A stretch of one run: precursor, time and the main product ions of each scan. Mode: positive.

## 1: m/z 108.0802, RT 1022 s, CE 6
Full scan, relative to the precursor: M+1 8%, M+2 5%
106.064:3 108.080:100

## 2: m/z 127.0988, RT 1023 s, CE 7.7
112.099:100

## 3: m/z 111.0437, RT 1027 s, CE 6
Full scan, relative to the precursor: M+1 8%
111.043:100 111.081:7

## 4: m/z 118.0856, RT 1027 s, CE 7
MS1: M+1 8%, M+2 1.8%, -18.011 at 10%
118.063:1 118.085:100 118.153:1

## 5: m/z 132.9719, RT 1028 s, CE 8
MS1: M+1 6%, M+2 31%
105.944:7 106.075:15 107.047:22 116.087:30 116.994:16 132.971:100

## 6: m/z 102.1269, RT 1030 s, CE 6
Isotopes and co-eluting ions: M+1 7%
102.090:6 102.127:100

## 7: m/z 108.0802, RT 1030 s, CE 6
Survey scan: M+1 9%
107.048:7 108.056:11 108.080:100

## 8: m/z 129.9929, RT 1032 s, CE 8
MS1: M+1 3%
103.055:20 105.069:11 110.974:8 112.099:100 112.968:19 113.123:4 116.064:12

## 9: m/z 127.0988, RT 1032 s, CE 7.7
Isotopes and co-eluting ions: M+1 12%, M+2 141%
100.025:25 111.092:7 112.099:100 124.967:9

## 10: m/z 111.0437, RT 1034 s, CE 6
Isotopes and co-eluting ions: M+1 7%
110.096:2 111.043:100 111.080:8

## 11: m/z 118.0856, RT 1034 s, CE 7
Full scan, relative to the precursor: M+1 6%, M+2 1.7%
118.085:100

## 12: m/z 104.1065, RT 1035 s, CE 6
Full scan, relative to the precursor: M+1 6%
103.054:3 103.129:3 103.989:2 104.071:3 104.106:100

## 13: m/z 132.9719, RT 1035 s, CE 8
103.032:100 104.059:32 104.904:95 119.033:36 132.972:95

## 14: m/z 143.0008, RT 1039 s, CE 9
100.931:100 111.040:32 115.054:11 115.076:77 125.963:25 143.002:58

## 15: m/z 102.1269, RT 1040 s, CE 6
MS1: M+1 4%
101.077:4 101.721:1 102.127:100

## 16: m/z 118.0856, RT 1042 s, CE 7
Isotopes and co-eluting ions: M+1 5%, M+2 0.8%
118.085:100

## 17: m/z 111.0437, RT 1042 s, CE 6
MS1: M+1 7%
110.072:5 111.043:100 111.080:3 111.213:1

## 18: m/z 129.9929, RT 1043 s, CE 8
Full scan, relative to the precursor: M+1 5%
100.957:8 110.974:9 111.960:53 112.074:16 112.099:20 112.967:100 113.016:25 113.101:35 129.993:55

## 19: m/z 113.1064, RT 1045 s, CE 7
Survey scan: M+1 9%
112.047:6 112.100:1 112.118:1 112.998:7 113.023:3 113.046:3 113.058:11 113.106:100

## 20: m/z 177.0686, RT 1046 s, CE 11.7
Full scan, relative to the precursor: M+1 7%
101.017:37 103.012:3 114.984:6 117.991:6 118.991:23 119.027:100 120.030:4 121.023:40 141.050:3 149.021:5

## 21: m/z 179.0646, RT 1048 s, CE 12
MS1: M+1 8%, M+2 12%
101.017:3 103.012:11 104.007:5 119.029:3 120.031:7 121.023:100 122.025:5 160.053:3 161.054:3 179.064:3

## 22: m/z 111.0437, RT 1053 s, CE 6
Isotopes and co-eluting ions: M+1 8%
111.044:100 111.081:2

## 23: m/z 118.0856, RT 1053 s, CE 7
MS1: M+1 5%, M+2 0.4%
101.018:3 118.085:100

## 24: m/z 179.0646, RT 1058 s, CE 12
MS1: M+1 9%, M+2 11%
101.016:2 103.012:13 120.983:4 121.023:100 122.061:2 123.018:7 143.043:3 152.056:3 161.050:5 179.064:5

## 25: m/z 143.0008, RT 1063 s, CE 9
100.957:74 101.012:44 102.997:83 106.054:81 127.023:100 143.001:81

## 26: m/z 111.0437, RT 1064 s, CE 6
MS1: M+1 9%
110.058:1 111.043:100 111.080:4

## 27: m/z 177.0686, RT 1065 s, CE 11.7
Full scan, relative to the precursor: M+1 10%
101.017:31 102.012:4 103.013:7 114.983:8 118.991:20 119.027:100 120.031:6 121.024:32 142.045:3 150.066:3

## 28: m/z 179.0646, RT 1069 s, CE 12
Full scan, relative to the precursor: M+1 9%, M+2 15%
101.017:3 103.013:14 120.978:4 120.989:4 121.023:100 122.024:5 123.020:6 143.038:3 162.059:5 179.065:10

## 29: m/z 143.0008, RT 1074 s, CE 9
100.035:16 100.933:38 103.953:27 107.058:67 113.977:54 117.066:55 127.026:34 128.011:100 143.001:46

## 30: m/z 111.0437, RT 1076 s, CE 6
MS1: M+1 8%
110.060:2 111.044:100 111.078:7

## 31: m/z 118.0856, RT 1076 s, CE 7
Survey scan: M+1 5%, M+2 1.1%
101.020:6 118.086:100

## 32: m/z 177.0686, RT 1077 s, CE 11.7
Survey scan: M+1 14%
101.017:24 103.013:4 114.983:4 116.994:4 118.991:14 119.027:100 119.985:8 120.030:7 121.023:34 149.020:8

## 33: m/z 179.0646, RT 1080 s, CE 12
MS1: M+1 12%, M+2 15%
103.011:12 104.007:4 118.987:5 119.025:4 119.992:7 120.987:4 121.023:100 123.018:4 143.044:6 179.065:11

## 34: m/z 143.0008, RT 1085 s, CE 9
100.894:47 101.929:15 105.043:26 115.054:90 116.067:28 117.046:22 125.019:100 128.019:40

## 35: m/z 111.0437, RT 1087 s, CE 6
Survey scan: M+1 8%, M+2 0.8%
110.059:1 111.043:100 111.079:9

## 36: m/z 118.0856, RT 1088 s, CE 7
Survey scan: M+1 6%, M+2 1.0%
100.035:3 103.028:2 118.085:100

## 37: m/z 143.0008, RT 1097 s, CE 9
100.956:47 115.054:52 125.022:41 127.022:100

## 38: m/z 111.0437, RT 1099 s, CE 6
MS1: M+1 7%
110.070:2 111.044:100 111.079:6

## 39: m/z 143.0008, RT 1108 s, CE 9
100.035:100 102.013:33 104.010:11 108.116:4 115.054:32 118.066:19 125.056:35 126.088:32 143.001:23

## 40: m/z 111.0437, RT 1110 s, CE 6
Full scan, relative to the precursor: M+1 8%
110.070:3 111.043:100 111.080:8

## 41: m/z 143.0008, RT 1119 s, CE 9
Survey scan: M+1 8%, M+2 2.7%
100.039:96 115.052:100 128.027:83

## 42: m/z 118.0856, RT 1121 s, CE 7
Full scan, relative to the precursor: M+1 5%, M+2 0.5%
117.054:5 118.086:100 118.330:1

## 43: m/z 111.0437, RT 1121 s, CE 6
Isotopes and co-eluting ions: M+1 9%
110.060:1 111.043:100

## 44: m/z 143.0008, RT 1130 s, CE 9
101.027:78 125.031:100 127.024:79

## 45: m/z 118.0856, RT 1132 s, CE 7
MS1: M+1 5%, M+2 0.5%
101.016:2 118.085:100

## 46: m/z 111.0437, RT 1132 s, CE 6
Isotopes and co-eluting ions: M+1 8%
111.044:100 111.081:11 111.213:1

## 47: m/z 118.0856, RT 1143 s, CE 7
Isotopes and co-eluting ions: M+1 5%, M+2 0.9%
101.018:3 118.086:100

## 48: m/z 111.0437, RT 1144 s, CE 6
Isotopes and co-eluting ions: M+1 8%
110.059:2 111.044:100

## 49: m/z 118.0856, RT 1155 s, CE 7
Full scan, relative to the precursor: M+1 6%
101.019:3 118.086:100

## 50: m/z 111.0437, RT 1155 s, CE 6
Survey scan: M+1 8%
110.059:2 111.043:100 111.078:2

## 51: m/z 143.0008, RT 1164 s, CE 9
100.958:36 125.018:60 143.001:100

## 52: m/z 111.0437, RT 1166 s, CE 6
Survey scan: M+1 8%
111.044:100 111.081:1

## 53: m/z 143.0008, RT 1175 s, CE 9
100.042:75 100.957:22 112.037:66 114.980:57 125.023:57 126.091:43 129.042:37 129.069:68 143.001:100

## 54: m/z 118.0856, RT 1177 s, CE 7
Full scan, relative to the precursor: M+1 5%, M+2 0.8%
102.055:2 118.085:100

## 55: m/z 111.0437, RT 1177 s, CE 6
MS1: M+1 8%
110.060:6 110.973:1 111.044:100 111.080:9

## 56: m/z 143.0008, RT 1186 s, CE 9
100.039:89 100.932:100 125.015:76 127.024:44

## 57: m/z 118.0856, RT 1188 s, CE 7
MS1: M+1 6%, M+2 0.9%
102.090:1 118.086:100

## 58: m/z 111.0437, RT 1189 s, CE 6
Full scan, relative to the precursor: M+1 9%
110.058:2 110.992:1 111.043:100 111.078:8

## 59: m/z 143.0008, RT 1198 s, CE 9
100.035:50 105.043:36 110.026:24 111.977:30 112.017:16 125.020:57 128.011:37 141.067:76 141.093:19 143.001:100

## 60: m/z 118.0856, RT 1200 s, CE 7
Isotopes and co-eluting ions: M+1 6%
117.050:1 118.086:100

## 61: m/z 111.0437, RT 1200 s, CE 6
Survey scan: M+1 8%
109.067:1 111.043:100

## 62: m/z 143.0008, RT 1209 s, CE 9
100.034:100 100.894:49 100.931:28 102.013:55 102.951:31 114.981:16 125.022:27 127.023:83

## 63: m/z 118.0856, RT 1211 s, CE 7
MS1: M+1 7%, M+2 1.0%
117.023:1 117.054:3 118.062:2 118.085:100

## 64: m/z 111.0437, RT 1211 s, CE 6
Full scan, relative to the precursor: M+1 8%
110.061:1 111.044:100 111.079:2

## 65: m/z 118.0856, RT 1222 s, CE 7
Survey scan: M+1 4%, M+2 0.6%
116.967:1 118.085:100

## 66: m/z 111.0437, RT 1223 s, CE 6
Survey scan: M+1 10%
111.043:100 111.080:3

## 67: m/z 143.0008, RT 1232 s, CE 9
100.035:65 100.074:54 100.957:19 102.955:56 111.045:100 115.052:20

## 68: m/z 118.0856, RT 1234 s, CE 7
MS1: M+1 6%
101.018:3 118.086:100

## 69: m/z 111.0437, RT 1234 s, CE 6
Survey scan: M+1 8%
111.044:100 111.078:1

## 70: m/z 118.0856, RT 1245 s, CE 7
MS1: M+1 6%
117.861:1 118.085:100 118.126:1

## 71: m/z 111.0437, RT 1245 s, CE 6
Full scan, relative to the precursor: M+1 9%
111.043:100 111.073:2

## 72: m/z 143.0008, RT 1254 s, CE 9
100.035:58 103.060:17 105.043:10 116.069:60 117.069:17 125.020:76 125.034:60 125.955:57 127.008:35 143.001:100

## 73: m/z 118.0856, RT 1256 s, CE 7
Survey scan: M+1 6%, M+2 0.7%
101.016:2 118.085:100

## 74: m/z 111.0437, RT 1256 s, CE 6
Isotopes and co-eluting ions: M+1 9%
110.059:2 111.043:100 111.078:6

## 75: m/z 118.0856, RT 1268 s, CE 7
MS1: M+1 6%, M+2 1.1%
118.086:100 118.126:1

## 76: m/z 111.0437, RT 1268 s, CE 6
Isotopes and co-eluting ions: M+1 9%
110.968:1 111.044:100 111.081:3

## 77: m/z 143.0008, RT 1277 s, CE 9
100.035:21 101.897:39 103.081:47 111.077:68 113.016:23 117.069:58 125.095:37 126.024:72 128.062:90 143.000:100

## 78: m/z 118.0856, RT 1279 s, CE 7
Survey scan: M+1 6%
101.016:3 102.036:3 118.085:100

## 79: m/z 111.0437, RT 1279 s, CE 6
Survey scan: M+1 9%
110.070:1 111.044:100 111.079:3

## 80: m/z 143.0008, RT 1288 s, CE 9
100.032:100 100.957:62 103.953:67 114.015:96 115.076:43 116.051:48 126.025:31 127.024:30 127.035:61 143.002:27

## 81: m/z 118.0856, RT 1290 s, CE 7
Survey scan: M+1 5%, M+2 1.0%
101.017:3 103.053:2 118.086:100

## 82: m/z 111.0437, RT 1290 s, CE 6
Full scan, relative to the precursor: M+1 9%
110.958:1 111.044:100 111.081:9

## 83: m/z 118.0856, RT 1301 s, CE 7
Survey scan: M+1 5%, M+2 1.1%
118.052:2 118.085:100 118.149:1

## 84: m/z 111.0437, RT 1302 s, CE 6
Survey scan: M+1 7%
110.055:1 110.071:2 111.043:100 111.080:4

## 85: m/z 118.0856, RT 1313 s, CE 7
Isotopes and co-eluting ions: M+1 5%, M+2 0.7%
118.085:100

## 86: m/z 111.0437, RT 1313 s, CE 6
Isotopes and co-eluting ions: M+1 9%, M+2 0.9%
111.043:100 111.078:3

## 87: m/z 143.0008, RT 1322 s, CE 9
100.035:96 100.956:27 101.034:45 102.944:40 112.038:22 117.042:61 124.967:100 125.026:26 126.010:40 128.059:99

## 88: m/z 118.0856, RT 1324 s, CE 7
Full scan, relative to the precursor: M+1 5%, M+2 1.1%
117.968:2 118.085:100 118.524:1

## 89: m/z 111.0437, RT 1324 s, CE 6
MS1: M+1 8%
110.059:2 111.044:100 111.077:7

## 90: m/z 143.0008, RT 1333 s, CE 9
103.036:99 115.024:100 115.051:80 125.096:59 128.046:23 129.061:63 143.001:51

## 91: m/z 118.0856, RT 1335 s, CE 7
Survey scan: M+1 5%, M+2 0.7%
102.016:1 118.085:100

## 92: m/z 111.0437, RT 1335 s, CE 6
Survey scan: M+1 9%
110.052:1 111.044:100 111.077:4 111.106:1

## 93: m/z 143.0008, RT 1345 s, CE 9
100.037:16 100.957:54 110.052:100 115.056:61

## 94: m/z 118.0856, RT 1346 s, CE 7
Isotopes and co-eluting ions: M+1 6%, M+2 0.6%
118.085:100

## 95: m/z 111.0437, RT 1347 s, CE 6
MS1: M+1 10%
110.073:1 111.043:100 111.081:6 111.129:1

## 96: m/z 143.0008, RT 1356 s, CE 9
100.042:25 101.035:39 126.015:100 127.025:28 141.068:77

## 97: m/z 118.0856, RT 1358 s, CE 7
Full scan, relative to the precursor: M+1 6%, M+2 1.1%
101.017:1 103.053:1 118.085:100

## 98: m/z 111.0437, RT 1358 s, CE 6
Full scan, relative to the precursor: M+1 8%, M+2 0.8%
111.043:100 111.081:2

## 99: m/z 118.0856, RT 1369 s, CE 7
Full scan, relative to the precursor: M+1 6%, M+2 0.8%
118.085:100

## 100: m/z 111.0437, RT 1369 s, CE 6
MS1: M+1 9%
110.036:2 111.044:100 111.080:3

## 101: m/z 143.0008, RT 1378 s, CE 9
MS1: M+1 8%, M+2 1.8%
100.035:59 100.046:77 125.022:100 125.037:79 126.021:48 143.001:54

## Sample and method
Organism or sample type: Homo sapiens
Instrument: Agilent 6550 QTOF
This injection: material: follicular fluid; method: RPLC positive mode; fertility status: Control; sample source: Follicular fluid
Study: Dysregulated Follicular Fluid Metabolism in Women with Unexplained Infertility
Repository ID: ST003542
